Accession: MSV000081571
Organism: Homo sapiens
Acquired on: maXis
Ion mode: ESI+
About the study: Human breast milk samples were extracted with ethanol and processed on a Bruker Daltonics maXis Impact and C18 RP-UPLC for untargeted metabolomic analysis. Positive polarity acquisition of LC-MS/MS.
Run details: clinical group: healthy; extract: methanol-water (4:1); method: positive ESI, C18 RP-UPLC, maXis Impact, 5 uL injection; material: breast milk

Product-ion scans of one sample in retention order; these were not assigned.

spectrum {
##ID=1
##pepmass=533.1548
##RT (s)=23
Ion m/z      INTENSITY
-------------------------
161.0264     2
182.0336     14
191.0380     33
200.0442     22
242.0528     4
251.0586     3
261.0281     7
263.0603     23
264.0620     3
272.0644     40
279.0378     13
281.0713     27
321.0486     15
323.0780     3
332.0837     5
344.0883     9
353.0911     33
354.0926     6
362.0961     100
363.0571     5
363.0972     7
381.0709     4
}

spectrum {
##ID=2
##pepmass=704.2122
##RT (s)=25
Ion m/z      INTENSITY
-------------------------
127.0382     2
145.0499     4
163.0598     17
164.0638     1
263.0598     2
272.0651     2
281.0690     3
325.1142     7
343.1234     2
344.0853     1
353.0908     6
362.0966     39
363.0981     2
365.1057     100
366.1084     7
}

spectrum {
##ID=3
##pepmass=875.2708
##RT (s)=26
Ion m/z      INTENSITY
-------------------------
281.0704     2
353.0922     4
362.0968     100
363.1002     9
364.0907     2
533.1551     14
533.6548     6
534.1558     2
}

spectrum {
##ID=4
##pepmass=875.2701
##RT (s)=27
Ion m/z      INTENSITY
-------------------------
272.0643     1
281.0690     1
353.0910     4
362.0963     100
363.0991     6
364.0930     1
533.1534     12
533.6604     4
534.1568     1
}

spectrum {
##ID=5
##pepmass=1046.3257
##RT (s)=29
Ion m/z      INTENSITY
-------------------------
145.0475     2
163.0598     4
163.0808     1
325.1144     5
326.1234     1
343.1266     3
353.0917     2
360.1425     2
362.0978     100
363.0979     7
364.0906     4
365.1060     12
366.1158     2
533.1537     43
533.6558     17
534.1589     4
534.6570     2
704.2146     2
}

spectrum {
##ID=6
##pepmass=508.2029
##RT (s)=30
Ion m/z      INTENSITY
-------------------------
85.0273      2
99.0433      1
103.0516     3
104.0585     2
107.0506     2
115.0442     2
120.0802     100
121.0836     11
126.0598     2
127.0359     1
131.0490     6
138.0548     2
145.0512     3
149.0583     7
163.0585     4
166.0860     65
167.0566     2
167.0889     6
168.0881     2
234.0615     2
321.0433     2
365.1046     21
}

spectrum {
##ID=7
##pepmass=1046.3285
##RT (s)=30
Ion m/z      INTENSITY
-------------------------
163.0595     4
325.1109     9
326.1172     1
343.1291     3
344.1413     1
360.1505     2
362.0972     100
363.1025     7
364.0899     2
365.1039     16
366.1104     1
533.1538     41
533.6556     18
534.1580     7
534.6496     1
535.1622     2
704.2227     1
}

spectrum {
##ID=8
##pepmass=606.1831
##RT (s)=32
Ion m/z      INTENSITY
-------------------------
85.0291      5
127.0349     3
191.0394     7
200.0500     5
231.0198     4
255.0556     4
261.0355     6
263.0592     5
264.0671     17
265.0729     6
272.0635     22
273.0670     4
279.0683     6
281.0658     13
281.0925     4
305.1014     5
321.0443     4
344.0858     6
353.0879     22
362.0965     100
365.1089     4
426.1208     5
}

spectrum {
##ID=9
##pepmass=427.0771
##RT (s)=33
Ion m/z      INTENSITY
-------------------------
134.9971     9
140.9845     7
170.9950     10
177.0033     8
185.0146     22
186.9930     7
189.0055     17
190.0192     6
194.9983     11
195.0158     10
201.0093     26
203.0193     7
213.0034     8
237.0255     12
255.0368     7
261.0273     69
263.0565     6
279.0405     100
280.0371     10
302.0549     7
321.0491     12
365.1041     12
}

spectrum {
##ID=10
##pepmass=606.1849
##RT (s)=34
Ion m/z      INTENSITY
-------------------------
145.0463     5
152.0525     4
161.0324     5
173.0231     5
191.0399     26
200.0411     11
201.0109     4
263.0682     11
264.0667     40
266.0676     4
272.0676     18
273.0662     5
279.0391     4
281.0741     15
323.0792     4
345.0775     4
349.0833     4
353.0931     23
355.0899     4
362.0977     100
363.0967     11
435.1228     13
}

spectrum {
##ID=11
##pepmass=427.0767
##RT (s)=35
Ion m/z      INTENSITY
-------------------------
98.9759      10
136.9935     5
140.9880     10
142.9990     6
153.0119     6
170.9988     9
185.0216     7
189.0073     18
191.0299     6
195.0225     6
198.0109     6
201.0055     15
203.0226     10
219.0186     15
237.0263     22
242.0490     7
247.0392     10
261.0298     47
262.0320     5
279.0379     100
280.0435     6
321.0537     10
}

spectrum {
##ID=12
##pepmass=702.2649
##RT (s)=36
Ion m/z      INTENSITY
-------------------------
85.0288      2
91.0401      2
127.0397     8
145.0495     15
163.0602     40
164.0617     5
182.0318     2
191.0356     2
263.0636     2
264.0589     1
272.0651     12
281.0723     6
321.0481     2
325.1143     17
326.1152     2
343.1237     6
344.0867     3
353.0938     15
362.0976     100
363.1029     5
365.1059     16
381.0718     2
}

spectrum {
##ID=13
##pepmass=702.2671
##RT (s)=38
Ion m/z      INTENSITY
-------------------------
91.0369      3
99.0449      2
127.0376     6
145.0491     12
163.0598     42
164.0620     4
191.0368     4
200.0435     4
263.0559     3
272.0657     13
281.0706     7
321.0538     2
325.1117     13
326.1201     2
332.0826     2
343.1201     6
344.0900     3
353.0915     17
362.0964     100
363.1008     3
364.0862     2
365.1073     20
}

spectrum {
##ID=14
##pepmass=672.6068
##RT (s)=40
Ion m/z      INTENSITY
-------------------------
138.0309     5
182.0316     4
191.0392     17
200.0453     16
219.0177     7
242.0596     5
261.0291     11
263.0614     18
271.0172     4
272.0655     27
273.0732     6
279.0341     6
281.0672     22
305.0850     5
321.0545     10
344.0856     13
353.0930     33
362.0981     100
365.1088     6
366.1128     7
603.1744     6
622.0278     9
}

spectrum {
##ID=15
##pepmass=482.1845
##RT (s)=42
Ion m/z      INTENSITY
-------------------------
140.0677     100
141.0702     16
145.0480     6
185.0244     6
189.0130     7
195.0212     9
205.0275     6
239.0041     6
247.0499     8
261.0243     8
279.0336     24
281.0289     7
304.9475     6
316.0520     6
329.0338     8
365.0957     10
365.9522     6
373.9119     7
393.9628     6
}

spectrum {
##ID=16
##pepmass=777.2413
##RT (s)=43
Ion m/z      INTENSITY
-------------------------
261.0261     7
264.0619     15
267.0404     7
273.0172     8
281.0752     12
288.9865     10
337.0229     7
362.0950     100
365.1087     15
388.0482     8
389.0610     10
397.0390     35
405.0945     8
433.0219     13
434.0410     7
435.0148     13
435.1396     34
435.6524     9
459.0591     9
499.3967     7
619.5305     8
622.0269     7
}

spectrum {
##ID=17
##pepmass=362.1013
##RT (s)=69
Ion m/z      INTENSITY
-------------------------
97.0305      90
98.9724      55
105.0380     71
106.0386     42
145.0512     69
163.0730     100
179.0227     46
182.9951     53
191.0400     63
208.9975     46
210.0103     55
211.0717     59
213.0105     50
231.9623     42
244.9016     46
249.8908     58
269.0145     49
272.9772     42
277.0570     45
312.9466     44
347.0890     55
353.1007     67
}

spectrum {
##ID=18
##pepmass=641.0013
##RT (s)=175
Ion m/z      INTENSITY
-------------------------
105.0341     35
120.9936     26
179.0582     23
290.9363     26
334.0911     21
338.1663     18
389.0857     19
429.1628     19
437.4276     23
449.8244     18
468.9510     21
496.3179     22
512.9807     19
517.9930     25
519.0037     20
521.5427     19
539.4611     18
539.9927     25
542.0107     24
602.0272     100
603.0132     30
622.0239     26
}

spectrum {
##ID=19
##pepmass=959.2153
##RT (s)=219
Ion m/z      INTENSITY
-------------------------
86.0977      5
102.0541     5
183.1503     42
184.1529     5
189.1223     9
190.1279     5
211.1412     14
286.1759     100
286.2391     5
287.1801     28
399.1749     5
566.9431     6
602.8758     4
729.3654     7
787.6196     6
805.6337     4
809.6187     6
858.3944     5
858.8984     8
888.4191     4
888.7031     7
899.4649     5
}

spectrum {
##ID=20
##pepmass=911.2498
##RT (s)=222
Ion m/z      INTENSITY
-------------------------
84.0844      7
120.0790     16
183.1497     18
189.1234     9
201.0823     14
211.1438     26
219.1172     9
233.1633     19
234.1700     7
261.1620     11
268.1661     5
286.1741     100
287.1819     18
332.2067     5
386.2500     7
395.2048     5
462.8102     5
622.0250     5
795.6315     5
823.3842     5
873.6288     6
878.8967     6
}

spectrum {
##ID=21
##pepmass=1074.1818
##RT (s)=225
Ion m/z      INTENSITY
-------------------------
183.1479     21
184.9266     6
211.1438     14
244.0957     7
259.1031     11
286.1754     100
287.1839     8
383.9455     6
385.2412     11
589.3114     5
622.0314     6
633.2800     5
644.0501     6
686.4047     6
686.8215     6
845.3787     8
903.8803     8
940.7490     7
946.1432     5
978.7950     7
979.8033     12
1007.1144    6
}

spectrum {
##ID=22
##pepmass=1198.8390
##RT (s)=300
Ion m/z      INTENSITY
-------------------------
115.0848     16
183.1495     22
226.1185     100
244.1692     17
323.1735     24
324.2258     18
327.1701     18
339.2009     22
436.2536     38
470.2423     26
512.2822     16
530.3089     22
598.2966     16
624.3686     33
687.3704     48
687.8810     30
688.3733     25
697.3680     22
923.4887     16
946.5350     29
1059.6250    38
1165.6514    17
}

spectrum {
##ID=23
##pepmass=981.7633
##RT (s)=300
Ion m/z      INTENSITY
-------------------------
136.0758     18
138.0540     16
183.1483     57
197.1263     20
198.1230     19
204.0865     15
211.1432     59
217.1345     13
226.1173     100
226.1527     12
251.1478     12
309.1629     15
323.1732     20
327.1669     15
354.1778     22
412.2515     15
436.2543     31
453.2476     19
507.2281     20
511.2901     22
624.3679     26
729.3884     14
}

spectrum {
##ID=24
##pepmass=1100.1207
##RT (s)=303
Ion m/z      INTENSITY
-------------------------
129.1020     18
183.1490     28
198.1264     24
211.1440     62
226.1189     100
226.1561     21
230.1196     17
245.1280     30
260.1071     19
309.1536     19
323.1753     26
339.2001     26
436.2534     27
470.2402     23
507.2238     16
511.2852     37
552.3120     16
566.3372     17
598.3066     17
600.2966     21
624.3707     27
663.3864     19
}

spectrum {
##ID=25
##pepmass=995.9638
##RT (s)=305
Ion m/z      INTENSITY
-------------------------
115.0888     19
171.1137     14
183.1494     37
198.1255     17
211.1430     36
226.1185     100
245.1282     19
323.1684     15
327.1669     19
339.2000     16
354.1783     19
365.2062     13
436.2579     13
437.2153     14
452.2819     12
453.2458     19
470.2408     17
507.2324     15
511.2879     17
533.3087     12
598.3035     14
697.3752     18
}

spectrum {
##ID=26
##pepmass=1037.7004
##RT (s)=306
Ion m/z      INTENSITY
-------------------------
115.0857     17
129.1019     13
136.0770     15
183.1477     30
197.1262     12
211.1435     35
226.1173     100
227.1187     18
233.1281     12
245.1295     19
268.1662     22
318.1471     11
323.1693     20
340.1623     16
410.2375     11
436.2547     22
437.2163     12
453.2455     13
473.2368     15
598.3024     13
624.3687     18
776.4637     12
}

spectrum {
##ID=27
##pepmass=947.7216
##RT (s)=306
Ion m/z      INTENSITY
-------------------------
136.0758     14
169.1331     15
183.1486     52
211.1409     47
212.1458     12
217.1342     14
226.1194     100
240.0978     13
245.1254     12
294.1822     12
323.1713     16
324.2290     14
325.1888     13
354.1747     21
396.2216     13
411.2457     13
436.2544     14
453.2415     19
511.2882     12
598.3005     19
677.3918     12
816.6296     13
}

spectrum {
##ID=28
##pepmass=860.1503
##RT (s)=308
Ion m/z      INTENSITY
-------------------------
110.0696     25
181.0978     18
183.1519     36
198.1225     23
211.1444     35
217.1360     31
226.1189     100
226.1560     29
233.1334     21
245.1309     25
327.1685     18
354.1774     25
444.2344     27
452.2801     24
464.2259     18
511.2838     17
512.2875     17
624.3730     26
640.3593     22
666.3546     16
753.4475     28
754.4327     19
}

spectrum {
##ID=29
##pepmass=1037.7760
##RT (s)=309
Ion m/z      INTENSITY
-------------------------
110.0698     17
129.1027     15
169.0912     15
183.1499     35
197.1296     26
198.1291     20
211.1413     38
217.1313     14
226.1200     100
230.1066     15
233.1254     17
245.1278     28
268.1634     20
367.2357     25
436.2517     26
453.2416     21
465.2091     18
470.2545     16
524.2812     15
578.3062     25
683.3787     15
697.3635     15
}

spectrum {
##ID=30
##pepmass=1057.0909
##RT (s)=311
Ion m/z      INTENSITY
-------------------------
115.0879     26
155.1197     27
183.1494     32
197.1298     38
203.1232     43
211.1451     62
226.1204     100
231.1148     22
323.1726     36
353.2237     21
354.1765     52
436.2534     38
438.3095     20
453.2416     20
470.2397     21
507.2222     31
511.2871     32
525.3409     31
598.3027     41
624.3704     43
847.7952     22
985.8608     20
}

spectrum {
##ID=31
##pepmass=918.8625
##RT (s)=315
Ion m/z      INTENSITY
-------------------------
110.0682     19
169.1329     26
183.1478     73
211.1451     62
217.1322     23
226.1174     100
226.1552     21
243.1099     17
257.1225     25
268.1284     24
268.1647     32
309.1564     22
323.1746     35
354.1766     37
381.2075     21
396.2203     17
436.2535     31
484.2531     17
584.3450     19
640.3869     27
697.3766     22
753.4390     21
}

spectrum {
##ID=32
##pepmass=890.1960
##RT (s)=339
Ion m/z      INTENSITY
-------------------------
134.9917     7
156.0845     10
163.0051     7
198.1228     17
226.1163     11
265.1386     7
269.1727     100
270.1692     7
271.0924     11
416.9319     8
441.1197     8
459.6535     7
460.2057     7
516.5536     7
536.9109     7
571.9707     8
614.9780     7
644.0113     80
645.0126     15
719.0005     9
764.4952     7
790.0501     7
}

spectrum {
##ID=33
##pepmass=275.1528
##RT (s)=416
Ion m/z      INTENSITY
-------------------------
84.9576      2
110.9741     4
121.0266     3
141.0269     2
149.0267     2
160.0904     2
163.0289     3
173.0449     2
190.0811     2
194.9666     3
197.1777     2
214.1739     2
216.1374     2
223.1501     4
231.0873     2
239.1351     16
240.1313     6
241.1738     3
257.1423     23
259.1773     3
273.1386     2
275.1537     100
}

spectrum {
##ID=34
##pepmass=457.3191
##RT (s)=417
Ion m/z      INTENSITY
-------------------------
155.9782     1
197.0461     1
213.0402     1
235.0618     1
239.1314     8
257.1421     26
258.1471     3
259.1530     2
275.1533     100
275.2293     1
275.3150     1
276.1575     16
277.1517     3
277.1825     5
281.0029     1
293.1654     42
294.1706     2
295.1709     2
298.1644     2
311.1758     4
312.1803     2
457.3233     3
}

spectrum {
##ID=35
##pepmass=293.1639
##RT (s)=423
Ion m/z      INTENSITY
-------------------------
84.9583      7
98.9871      5
123.1154     5
128.9895     5
155.0147     5
184.9890     5
208.9834     5
225.1229     5
239.1304     12
240.1324     8
257.1389     36
258.1449     10
261.1509     6
275.1523     100
276.1551     23
277.1462     5
277.1681     6
283.0590     5
293.1638     72
}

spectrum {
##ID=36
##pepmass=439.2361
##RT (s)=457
Ion m/z      INTENSITY
-------------------------
82.9435      3
107.9691     4
113.9602     4
128.9857     4
167.0172     3
246.1093     3
265.1241     4
268.9185     3
274.9962     4
319.1991     23
320.1959     8
320.9219     3
328.8085     3
337.2051     100
338.2081     8
340.2253     4
340.3174     4
355.2170     18
356.2150     6
367.8077     3
367.9494     3
368.8176     3
}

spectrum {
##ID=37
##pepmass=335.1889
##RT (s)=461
Ion m/z      INTENSITY
-------------------------
140.9843     9
151.0006     7
153.0211     8
153.9896     5
165.0006     6
167.0028     5
169.0155     6
171.0112     7
174.9911     9
183.0309     5
184.9849     6
186.9979     8
191.0040     8
211.0323     5
241.0457     6
279.0908     6
281.1139     6
317.1790     89
318.1834     21
329.1237     6
333.1527     12
335.1894     100
}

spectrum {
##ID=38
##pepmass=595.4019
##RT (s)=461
Ion m/z      INTENSITY
-------------------------
105.0359     1
176.0985     1
257.1082     1
301.2006     3
302.2050     2
303.1872     1
317.1794     79
317.3557     2
318.1812     16
319.1869     3
320.1870     1
321.1752     3
321.2211     1
335.1886     100
335.2662     1
336.1948     19
337.1931     4
338.2012     2
344.1692     1
353.1957     2
355.2055     1
358.2025     2
}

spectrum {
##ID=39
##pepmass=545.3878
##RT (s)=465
Ion m/z      INTENSITY
-------------------------
146.0018     4
164.0200     5
171.0670     5
184.0728     6
198.9377     6
249.0555     5
258.0063     4
277.9496     5
293.1645     4
317.1783     100
318.1837     15
319.2104     4
335.1892     73
335.2516     5
336.1927     8
337.2007     11
353.2769     4
355.1866     5
393.1035     6
447.2943     4
505.3222     4
528.4729     5
}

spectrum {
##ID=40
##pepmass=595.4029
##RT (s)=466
Ion m/z      INTENSITY
-------------------------
125.0259     4
151.0540     5
180.9564     7
227.0486     5
251.1008     4
264.2628     5
266.2870     5
301.1947     4
317.1786     56
318.1764     15
319.1701     5
331.1296     5
335.1900     100
336.1938     16
337.2034     6
339.1701     5
345.2004     5
422.9642     4
472.1674     5
491.2101     4
}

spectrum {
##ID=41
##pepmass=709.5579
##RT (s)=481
Ion m/z      INTENSITY
-------------------------
169.0154     2
170.9903     2
217.0393     2
249.1321     3
271.0065     2
337.2002     3
345.7163     3
349.2252     3
350.7105     3
353.2663     100
354.2696     24
355.2763     3
356.1895     3
379.2813     70
380.2825     11
381.2877     4
383.0544     3
388.2514     2
413.2183     3
415.3297     2
657.2917     2
661.4523     3
}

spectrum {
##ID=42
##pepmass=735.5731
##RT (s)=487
Ion m/z      INTENSITY
-------------------------
184.0728     100
184.1171     2
185.0766     11
343.1338     1
357.2407     1
377.1511     2
379.2815     60
380.2834     14
381.2847     3
475.1426     1
484.9081     1
497.3474     1
733.4041     1
733.6404     2
}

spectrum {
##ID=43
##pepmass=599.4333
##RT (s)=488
Ion m/z      INTENSITY
-------------------------
276.9892     2
289.0752     2
294.0965     2
319.1935     32
320.1960     12
321.2323     2
332.2964     2
335.1732     2
337.1122     3
337.2065     100
338.2043     24
339.2658     3
340.2199     2
341.2018     3
345.0574     2
355.2168     28
356.2230     9
357.2480     3
439.1597     3
509.2780     3
577.0462     2
597.2779     2
}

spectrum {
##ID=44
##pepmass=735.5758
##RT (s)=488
Ion m/z      INTENSITY
-------------------------
86.0975      1
125.0030     2
184.0726     100
185.0749     11
186.0781     1
379.2811     19
380.2831     6
735.5785     2
}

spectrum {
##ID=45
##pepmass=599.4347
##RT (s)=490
Ion m/z      INTENSITY
-------------------------
174.9898     2
190.9722     2
241.9378     2
279.0821     2
283.1714     2
319.1954     19
319.3019     2
320.2026     4
321.2258     4
335.1863     2
337.2054     100
337.3954     3
338.2114     13
339.2057     3
351.0008     2
355.2165     19
356.2176     3
418.9417     2
482.9216     2
502.3293     2
506.3652     2
518.2423     2
}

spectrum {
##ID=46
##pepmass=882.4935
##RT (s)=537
Ion m/z      INTENSITY
-------------------------
107.0846     6
184.0722     10
203.0542     6
206.0552     7
266.9973     6
267.9984     7
283.0218     34
284.0156     6
289.9961     7
303.9863     12
305.9788     100
306.9865     23
308.9868     7
364.8344     7
399.1322     5
458.3741     6
576.8234     6
603.5327     24
604.5452     6
626.5185     8
880.5540     8
882.4898     42
}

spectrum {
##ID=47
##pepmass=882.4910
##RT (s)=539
Ion m/z      INTENSITY
-------------------------
104.1088     7
123.1266     4
211.9579     4
246.9088     6
283.0183     17
284.0246     9
303.9865     4
305.9807     100
306.9792     9
307.9797     4
408.2978     4
416.2666     4
444.2636     4
512.2463     4
523.3597     4
579.5253     7
602.5325     5
603.5371     19
604.5378     4
614.4708     4
757.5496     6
882.4973     27
}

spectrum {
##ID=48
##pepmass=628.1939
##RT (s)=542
Ion m/z      INTENSITY
-------------------------
167.0574     10
223.0646     75
224.0683     12
225.0425     25
226.0418     13
266.9992     14
281.0536     12
285.0092     42
287.0019     6
299.0627     56
300.0663     26
301.0692     8
303.0187     9
304.0205     6
341.0231     7
343.0264     9
355.0703     100
356.0686     32
357.0719     15
359.0288     18
371.0982     13
429.0947     10
}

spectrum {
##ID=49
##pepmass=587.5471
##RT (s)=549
Ion m/z      INTENSITY
-------------------------
145.1015     3
163.1033     4
167.0318     4
174.0767     3
176.9859     3
184.0697     5
293.1437     3
321.2754     3
331.9430     3
342.9521     3
414.3078     4
558.0118     13
585.3123     3
586.0416     5
587.5500     100
}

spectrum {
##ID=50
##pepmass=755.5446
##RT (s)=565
Ion m/z      INTENSITY
-------------------------
97.1004      2
117.0896     5
146.9817     2
184.0732     100
186.1267     2
233.1735     3
292.3033     2
307.2967     2
363.2961     5
367.3090     2
389.2459     3
391.3257     3
447.2889     2
505.3367     4
506.3423     2
563.3780     2
564.3965     2
573.4880     2
620.4114     2
680.4717     2
697.4642     2
737.5029     3
}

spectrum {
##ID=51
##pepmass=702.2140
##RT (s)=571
Ion m/z      INTENSITY
-------------------------
149.0453     11
184.0712     14
223.0643     52
225.0437     44
267.0020     12
281.0514     15
285.0093     38
287.0141     12
299.0616     72
300.0603     13
341.0204     10
342.0232     9
355.0722     100
356.0718     44
357.0706     34
359.0285     55
360.0274     25
361.0255     11
371.1053     15
372.1044     10
373.0830     27
429.0856     13
}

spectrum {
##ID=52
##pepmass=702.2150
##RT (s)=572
Ion m/z      INTENSITY
-------------------------
167.0557     10
184.0758     17
223.0635     50
225.0442     31
268.9789     14
281.0536     12
285.0108     25
286.0085     10
287.0141     9
297.0827     13
299.0638     46
300.0637     14
301.0620     10
303.0186     10
339.2872     15
355.0710     100
356.0721     24
359.0283     53
360.0299     17
361.0304     16
371.1009     10
373.0835     16
}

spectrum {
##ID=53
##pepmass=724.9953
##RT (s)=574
Ion m/z      INTENSITY
-------------------------
81.0694      35
87.0446      54
101.0615     32
138.0517     40
203.1782     30
234.1912     38
262.1757     33
331.2462     31
337.2790     100
359.1947     44
417.2526     91
439.1591     30
475.2887     96
521.3149     38
533.3334     54
589.3755     48
591.3671     55
607.3731     31
649.4276     54
650.4230     50
675.9443     35
704.9657     30
}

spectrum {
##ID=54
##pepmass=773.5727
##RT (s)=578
Ion m/z      INTENSITY
-------------------------
99.0770      7
115.0756     22
117.0923     14
146.9781     10
157.1204     16
175.1350     14
184.0728     100
233.1814     9
349.2488     7
365.1104     7
389.2605     12
447.2856     10
505.3379     19
563.3748     11
583.1806     7
622.4421     8
631.5683     27
632.5717     27
633.5928     15
737.5032     13
771.6392     8
772.0157     9
}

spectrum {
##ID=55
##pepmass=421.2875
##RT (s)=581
Ion m/z      INTENSITY
-------------------------
95.0836      6
133.0995     7
137.0959     8
149.0225     32
167.9855     7
169.0189     7
172.9930     7
184.0727     8
190.0254     7
214.9454     6
220.0381     7
251.0428     8
251.0833     100
252.0892     9
265.1167     6
294.1485     7
309.1561     9
321.1476     13
328.3714     6
350.1985     31
387.0721     7
421.2845     8
}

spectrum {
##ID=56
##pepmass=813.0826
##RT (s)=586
Ion m/z      INTENSITY
-------------------------
117.0922     17
118.0932     7
157.1236     18
175.1332     10
184.0735     100
185.0761     12
206.1415     9
208.0022     8
233.1748     21
313.2003     9
353.2378     8
367.2672     10
389.2528     17
447.2879     23
505.3335     15
563.3762     19
619.4026     7
621.4219     17
622.4218     14
627.5319     8
679.4508     13
737.5048     13
}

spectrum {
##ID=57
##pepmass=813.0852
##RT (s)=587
Ion m/z      INTENSITY
-------------------------
115.0727     8
117.0916     15
175.1312     8
184.0748     100
185.0765     14
186.0777     11
233.1952     7
235.1571     10
389.2476     20
447.2919     10
502.3284     8
503.3213     9
505.3383     14
506.3365     11
563.3776     16
594.5552     8
621.4233     22
626.5209     8
629.5511     9
679.4568     23
737.5065     17
793.5417     13
}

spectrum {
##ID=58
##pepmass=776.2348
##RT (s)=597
Ion m/z      INTENSITY
-------------------------
167.0551     18
223.0653     26
224.0646     11
225.0430     27
281.0539     17
285.0111     36
297.0820     11
299.0630     61
300.0660     12
301.0623     16
341.0191     15
342.0154     12
355.0703     100
356.0720     48
357.0693     13
359.0298     52
360.0246     14
361.0264     13
371.1003     26
373.0877     12
430.0878     11
445.1218     11
}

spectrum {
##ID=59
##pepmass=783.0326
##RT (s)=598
Ion m/z      INTENSITY
-------------------------
86.1046      4
118.0948     3
175.1447     3
184.0736     100
228.0377     3
258.1716     3
300.0617     2
356.0628     4
357.0769     4
361.0275     4
362.0314     3
373.1048     3
389.3084     3
417.2453     3
439.4012     3
448.1375     3
475.2878     10
533.3325     3
591.3693     4
701.6801     3
707.4989     4
781.1840     4
}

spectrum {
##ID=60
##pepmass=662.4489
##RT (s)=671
Ion m/z      INTENSITY
-------------------------
95.0864      9
117.0919     14
157.1275     8
165.0892     9
175.1294     10
233.1776     17
235.1398     7
259.2045     6
262.1294     8
307.0372     7
383.1567     8
439.2023     32
458.0411     9
495.2632     100
496.2772     28
505.3280     12
551.3316     45
552.3398     20
607.3949     44
609.4030     9
622.4297     7
643.3731     6
}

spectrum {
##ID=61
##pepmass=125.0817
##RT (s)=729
Ion m/z      INTENSITY
-------------------------
85.0709      23
107.0596     68
109.0419     42
109.0749     35
123.0890     100
}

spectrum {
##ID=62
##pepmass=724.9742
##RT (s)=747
Ion m/z      INTENSITY
-------------------------
101.0704     5
264.8771     6
414.9793     5
573.9375     6
582.0170     11
590.5701     5
599.9152     5
602.0166     13
603.0311     5
637.9473     10
638.9507     9
661.9539     5
677.9640     5
681.9636     17
683.9509     36
685.9459     11
701.9606     100
702.9597     15
703.9662     66
704.9695     8
711.9593     15
713.9609     9
}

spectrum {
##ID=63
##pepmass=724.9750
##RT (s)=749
Ion m/z      INTENSITY
-------------------------
393.9686     5
523.6429     5
540.0171     8
569.5885     6
582.0112     17
602.0283     9
637.9482     5
663.9328     5
664.0539     6
677.9551     6
681.9706     9
683.9515     35
685.9330     5
701.9590     100
702.0573     6
702.9590     31
703.9553     40
704.9573     13
711.9558     13
712.9591     5
713.9542     9
724.9694     5
}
